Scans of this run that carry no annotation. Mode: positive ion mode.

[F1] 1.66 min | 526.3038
104.1066 27
146.9798 3
162.9468 4
184.0719 7
203.0066 7
262.0808 8
264.8974 3
327.2008 6
385.2786 3
402.0382 3
419.1840 7
459.2375 4
465.2336 4
475.2214 4
478.2576 6
483.2486 13
509.4027 7
526.3031 100

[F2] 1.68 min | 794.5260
437.2031 17
459.2476 18
518.3215 80
540.3052 8
794.5275 100

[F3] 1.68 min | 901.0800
104.1072 12
459.2513 16
518.3191 69
519.3249 11
744.9389 4
773.9664 25
774.4663 11
845.3961 14
867.4407 7
901.0838 100

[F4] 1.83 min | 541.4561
104.1078 95
184.0725 25
321.2101 22
339.2894 21
457.2027 31
475.2138 20
487.4184 20
488.4183 19
504.2759 19
504.3432 93
505.4238 54
506.4257 20
511.7929 39
512.2951 22
523.3621 20
523.4357 100
524.4399 21
541.4493 76

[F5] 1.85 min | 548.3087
86.0962 1
104.1078 1
162.9546 4
184.0729 19
323.2773 2
324.2792 2
327.2903 1
488.2738 1
488.3111 1
489.2378 20
530.3563 2
530.4258 1
548.3106 100

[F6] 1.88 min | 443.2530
175.0148 30
231.0753 4
275.0663 11
323.1860 13
331.1298 100
341.1980 7
383.2104 4
387.1935 85
443.2569 77

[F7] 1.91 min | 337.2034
133.0830 4
152.1000 6
170.9930 11
185.0090 18
193.0513 7
211.0189 8
225.0432 14
277.2192 4
302.2975 17
305.2464 6
319.1933 100
319.2634 9
320.2878 17
320.3052 11
335.1518 6
337.2030 51

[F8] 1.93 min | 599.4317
163.1098 5
219.1721 5
319.1936 100
337.2050 31
470.2263 8
526.2958 4
599.4348 92

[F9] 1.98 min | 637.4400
184.0766 2
293.0145 2
359.2179 1
369.2115 1
577.2704 1
577.3830 7
581.3593 1
602.4458 1
619.2975 4
619.4811 1
637.4396 100

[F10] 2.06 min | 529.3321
104.1068 9
162.9458 3
163.0102 2
184.0754 3
240.0954 2
316.9476 2
327.2832 5
433.2013 2
463.2155 3
470.2481 2
470.2669 4
490.7444 2
492.2674 4
492.3430 14
499.7901 5
500.2948 2
527.6204 6
529.3267 100

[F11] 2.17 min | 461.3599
119.0886 2
281.2091 1
301.2131 2
345.2204 1
401.1550 2
401.2023 11
401.3289 5
415.3583 1
419.1926 2
425.3410 7
426.3296 1
443.3490 5
443.3629 2
443.3882 4
461.3589 100

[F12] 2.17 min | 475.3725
295.1941 100
307.1085 8
313.2047 42
331.2153 7
355.2155 28
355.2513 11
363.1723 6
373.2248 8
415.2741 5
419.2379 5
457.3700 5
475.3786 40

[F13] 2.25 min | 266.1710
149.0231 27
150.0257 41
150.1320 4
266.1736 100

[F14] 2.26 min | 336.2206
295.1934 100
313.2032 52
319.2834 4
331.2151 9
336.2255 7

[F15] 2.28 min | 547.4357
146.9811 31
341.3041 10
342.3065 32
487.2810 14
488.2808 100
529.4254 5
547.4307 43

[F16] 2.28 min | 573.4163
256.9733 1
261.0427 1
277.2177 1
295.1920 1
453.1820 18
459.3508 2
471.1936 7
495.3110 2
513.2357 2
513.3228 9
517.2737 1
531.3465 2
537.4264 4
541.3745 1
541.3942 1
555.4374 9
571.5467 1
573.4167 100

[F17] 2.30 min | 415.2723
295.1941 100
313.2043 49
331.2149 8
355.2141 11
355.2500 6

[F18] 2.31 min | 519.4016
105.1123 1
237.1482 1
238.1490 2
239.1608 8
262.9832 1
268.1436 1
301.2130 1
303.2292 3
369.2790 1
382.3045 1
389.3406 1
405.2989 2
459.1979 14
459.2457 1
460.2504 6
460.2659 1
501.3944 8
519.3994 100

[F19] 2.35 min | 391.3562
149.0219 100
167.0327 13
279.1577 5
391.3553 97

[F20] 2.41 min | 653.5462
59.0622 21
184.0732 4
186.0808 2
333.2053 1
355.2100 1
546.3739 1
593.2989 3
593.3623 11
593.4346 4
598.2749 4
635.3173 3
635.4062 11
636.2910 10
653.5404 100

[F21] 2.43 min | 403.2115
81.0686 2
121.1022 2
151.1524 1
284.2676 3
319.2623 1
321.2096 32
333.2780 2
339.2186 10
343.2037 7
343.3037 2
361.2017 2
368.2870 2
385.3495 3
386.3350 3
403.2122 100

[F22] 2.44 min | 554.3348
60.0856 3
86.0991 5
104.1058 39
162.9436 8
184.0693 15
185.0744 7
186.0722 4
203.0072 11
262.0797 11
343.3149 5
397.9948 5
402.0397 5
421.2070 7
494.1740 21
536.4169 6
536.4512 4
537.4494 16
554.3355 100

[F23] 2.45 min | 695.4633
104.1067 12
184.0740 4
262.0788 6
447.2159 5
554.3334 100
554.8372 40
562.3132 14
580.5316 5
605.1922 7
635.1992 6
635.4530 27
664.2758 7
695.4610 49

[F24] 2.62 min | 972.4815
581.2411 16
637.3045 100
638.3080 21
654.3309 25
655.3317 6
972.4796 15

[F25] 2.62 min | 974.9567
581.2402 14
637.3043 100
638.3079 19
654.3304 18
659.2862 73
660.2889 12
974.9568 59

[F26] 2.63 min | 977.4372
659.2861 100
660.2899 18
977.4365 70

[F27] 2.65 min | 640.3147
339.0292 2
395.0905 2
527.1856 6
528.1886 9
583.2482 13
584.2510 42
640.3139 100

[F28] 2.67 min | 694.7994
59.0628 62
525.1772 9
579.5331 6
581.2413 46
582.2441 5
637.3033 100
638.3090 11
656.2777 11
656.7816 6
665.2827 12
665.7835 5
686.2852 24
686.7896 16
694.8002 44

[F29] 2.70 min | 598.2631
469.1173 8
525.1793 44
581.2418 100
598.2698 15

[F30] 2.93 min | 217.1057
83.0504 2
98.9751 35
155.0700 2
157.0164 28
173.0795 2
217.1031 100

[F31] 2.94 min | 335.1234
137.1309 2
149.0219 4
214.9518 1
282.2492 7
300.2599 3
317.2441 2
318.2781 2
335.1255 100

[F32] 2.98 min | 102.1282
58.0665 5
60.0467 86
60.0826 40
102.1291 100

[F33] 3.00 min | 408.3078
81.0191 13
94.0260 5
136.0719 5
164.1040 7
178.1191 10
192.1353 5
195.1218 5
206.1517 11
220.1656 6
221.1746 69
222.1817 8
248.1618 7
250.1767 100
266.1718 39
362.3018 29
391.3386 5
406.2913 22
408.3081 68

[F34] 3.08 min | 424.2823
88.1158 3
96.9933 8
222.1230 3
237.1487 65
239.1500 6
266.1501 23
282.1502 3
323.2243 20
341.2359 18
378.2816 5
407.3482 5
422.2681 15
424.2822 100

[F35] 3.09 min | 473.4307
88.0764 18
88.1133 100
420.4013 4
455.3588 5
473.4327 48

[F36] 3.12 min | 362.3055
253.2508 28
271.2621 5
327.2885 100
345.2996 64
362.3040 9

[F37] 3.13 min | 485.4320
100.1121 67
323.2220 29
324.2273 72
329.2450 6
341.2347 11
342.2390 32
360.2520 12
365.2476 15
383.2516 7
384.2490 11
384.2864 7
425.2927 21
449.2723 6
449.3890 6
450.3676 9
450.4053 16
467.3887 17
485.4301 100

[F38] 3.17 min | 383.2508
301.1392 8
323.2238 100
341.2354 42
359.2457 7
383.2516 21

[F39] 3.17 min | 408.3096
81.0203 14
94.0277 8
149.0218 10
178.1179 11
195.1230 21
220.1645 7
221.1732 67
248.1619 6
249.2043 9
250.1765 77
266.1717 32
278.2055 12
294.2044 6
307.2468 8
362.3004 29
391.3398 12
406.2892 16
408.3078 100

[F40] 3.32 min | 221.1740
62.9827 80
67.0561 26
79.0564 19
83.0014 29
95.0847 94
100.9734 97
101.0074 90
109.1012 22
119.0828 47
120.0914 35
137.0566 63
143.0537 34
161.0367 41
161.0964 100
161.1119 41
175.1126 57
203.1234 46
221.1727 53

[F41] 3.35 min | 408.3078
81.0192 15
94.0266 6
150.0886 7
164.1033 7
178.1196 10
192.1354 7
206.1508 12
220.1659 10
221.1743 79
222.1813 5
236.1607 5
248.1614 6
250.1773 100
266.1721 27
294.1675 5
362.3027 31
408.3090 41

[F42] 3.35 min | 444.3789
59.0622 100
324.2288 8
342.2397 4
427.3760 5
444.3788 88

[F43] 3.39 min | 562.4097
88.1135 11
250.1372 2
279.2313 1
280.2404 1
307.2592 1
432.3883 1
502.2937 5
526.4778 3
530.4278 3
544.4813 18
545.4553 1
562.4147 100

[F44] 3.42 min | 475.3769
251.0454 10
307.1085 7
307.1315 1
363.1700 17
414.9581 2
415.2712 3
415.2841 1
419.2371 10
457.3265 3
457.3499 1
475.3760 100

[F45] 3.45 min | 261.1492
54.9862 8
98.9756 100
99.9781 13
116.9844 17
139.9981 20
141.0017 32
158.9964 10
159.0190 10
159.0316 35
159.9985 10
160.0316 10
160.0431 7
163.1504 7
177.0463 7
201.0155 7
201.0620 11

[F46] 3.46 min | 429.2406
165.0923 11
368.9858 3
369.1309 2
429.2412 100

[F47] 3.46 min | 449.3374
59.0626 100
59.0892 4
367.2758 6
431.3850 12
449.3354 80

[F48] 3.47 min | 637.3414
165.0296 3
239.0474 1
239.0854 1
241.0615 1
297.1265 2
337.0272 1
353.1871 9
393.0820 3
525.1773 3
525.2202 6
577.1752 1
581.2415 10
581.2759 17
619.4064 2
635.2738 1
637.3393 100

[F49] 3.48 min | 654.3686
337.0227 5
353.1841 11
581.2401 14
581.2737 13
637.3069 84
637.3412 100

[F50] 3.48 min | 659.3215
269.2100 1
581.2409 4
599.1861 1
599.2794 2
650.9734 1
659.3215 100

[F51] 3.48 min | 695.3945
59.0626 6
580.5380 15
635.4005 2
635.4581 7
635.4707 2
637.4174 2
695.3962 100

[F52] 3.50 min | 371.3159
55.0710 5
57.0726 5
59.0625 34
83.0472 6
88.1139 18
101.0614 29
111.0464 20
129.0543 100
147.0639 64
241.1797 28
259.1870 44
265.1519 16
266.9971 47
326.3232 6

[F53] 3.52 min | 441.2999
88.1110 32
101.0555 17
129.0510 39
298.9477 20
321.1987 20
380.9568 100
381.2292 44
424.3784 94
424.3955 47

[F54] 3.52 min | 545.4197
59.0631 1
123.1143 1
265.1736 7
273.1758 1
273.1898 1
290.2613 2
293.2082 3
295.2202 3
295.2320 3
321.2405 3
334.2834 3
401.3276 2
433.3903 6
447.4107 1
509.4683 3
527.4784 20
545.4146 100

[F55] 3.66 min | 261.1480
98.9757 100
99.9774 13
116.9846 9
117.0235 6
139.9999 46
140.9643 7
141.0032 45
159.0317 57
160.0353 29
177.0422 15
200.0614 12

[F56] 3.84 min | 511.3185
175.0126 6
227.0456 9
283.1091 8
313.1181 10
315.1333 8
399.1937 8
455.2549 87
511.3186 100

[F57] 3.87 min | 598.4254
88.1126 11
319.2203 2
405.3720 47
429.3699 4
470.3768 2
471.3761 2
527.4814 3
545.3822 7
545.4891 6
563.4985 6
581.4032 4
581.5108 5
598.4326 100

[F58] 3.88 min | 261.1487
98.9748 100
99.9781 56
140.0006 36
140.9608 19
141.0049 32
141.0412 8
158.9951 10
159.0307 42
159.9991 28
160.0343 44
177.0417 7
178.0453 16
200.0589 10
201.0638 26
219.0723 5
220.9626 5

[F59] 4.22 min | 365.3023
88.1112 9
185.0419 10
203.0523 18
365.3016 100

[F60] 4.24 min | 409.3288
57.0737 2
95.0875 2
121.0996 2
149.0225 8
150.0259 4
151.0967 2
167.0300 2
195.1247 5
196.1275 1
197.1289 1
217.1050 1
349.3325 2
377.3405 4
391.3298 1
391.3557 8
392.2902 6
392.3453 3
409.3279 100

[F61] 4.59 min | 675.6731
184.0723 100
185.0755 37
186.0756 16
321.3138 5
338.3419 27
657.5249 4
675.6769 8

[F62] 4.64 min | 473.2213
147.0191 12
147.1160 5
165.0300 5
229.0013 4
249.0668 7
305.0315 4
305.1296 14
361.0942 10
361.1916 38
417.1578 100
417.2535 20
473.2217 45

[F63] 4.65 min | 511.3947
59.0611 1
88.1142 1
133.0856 2
167.0876 1
253.1751 1
293.1941 1
391.2646 2
451.8238 2
452.3819 2
493.4526 2
511.3955 100

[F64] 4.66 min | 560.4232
88.1125 27
377.2664 2
378.2759 1
397.2934 3
473.3134 4
524.4566 2
542.4639 3
560.4212 100

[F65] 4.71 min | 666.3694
509.1840 12
565.2457 9
621.3092 100
666.3667 99

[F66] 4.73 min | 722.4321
102.1279 23
509.1830 3
565.2431 2
621.3085 36
722.4276 100

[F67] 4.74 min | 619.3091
328.2950 36
525.9016 46
619.3013 100

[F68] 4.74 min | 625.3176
223.0512 17
279.1139 9
335.1784 6
453.1208 22
509.1837 50
513.1970 5
565.2484 100
625.3201 50

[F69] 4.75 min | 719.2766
184.0718 11
186.0759 1
241.1930 1
367.0986 1
441.2954 1
451.1562 1
463.3281 1
643.2908 1
659.2579 4
677.2659 1
719.2783 100

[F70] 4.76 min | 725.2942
643.2922 100
684.2360 20
725.2960 40

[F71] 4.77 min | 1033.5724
413.2653 47
643.2915 88
1033.5701 100

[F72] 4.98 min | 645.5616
88.1119 10
459.2744 1
483.7689 1
525.9000 1
543.9120 1
558.4620 3
585.7916 1
599.5380 1
610.4658 1
627.4691 1
627.5332 1
627.8131 1
628.4219 3
645.5651 100

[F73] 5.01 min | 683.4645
59.0622 6
264.2676 1
265.2726 2
405.3334 1
494.3993 2
500.4474 10
510.1879 2
566.2422 1
606.2076 1
623.3281 11
623.4313 8
623.4542 2
624.4255 5
624.4466 1
643.2791 3
665.6842 3
683.4612 100

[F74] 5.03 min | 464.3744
57.0755 4
74.0979 38
88.1100 5
147.0653 3
171.1377 10
419.3152 10
422.2271 3
423.3240 3
446.3760 11
447.4098 7
464.3745 100

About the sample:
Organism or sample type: Homo sapiens
Preparation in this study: Serum lipid extraction.
Study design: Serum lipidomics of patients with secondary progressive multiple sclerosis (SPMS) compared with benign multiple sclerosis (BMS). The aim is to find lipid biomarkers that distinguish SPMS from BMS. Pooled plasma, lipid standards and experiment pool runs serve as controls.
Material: serum
Method: LC-QTOF positive mode
Clinical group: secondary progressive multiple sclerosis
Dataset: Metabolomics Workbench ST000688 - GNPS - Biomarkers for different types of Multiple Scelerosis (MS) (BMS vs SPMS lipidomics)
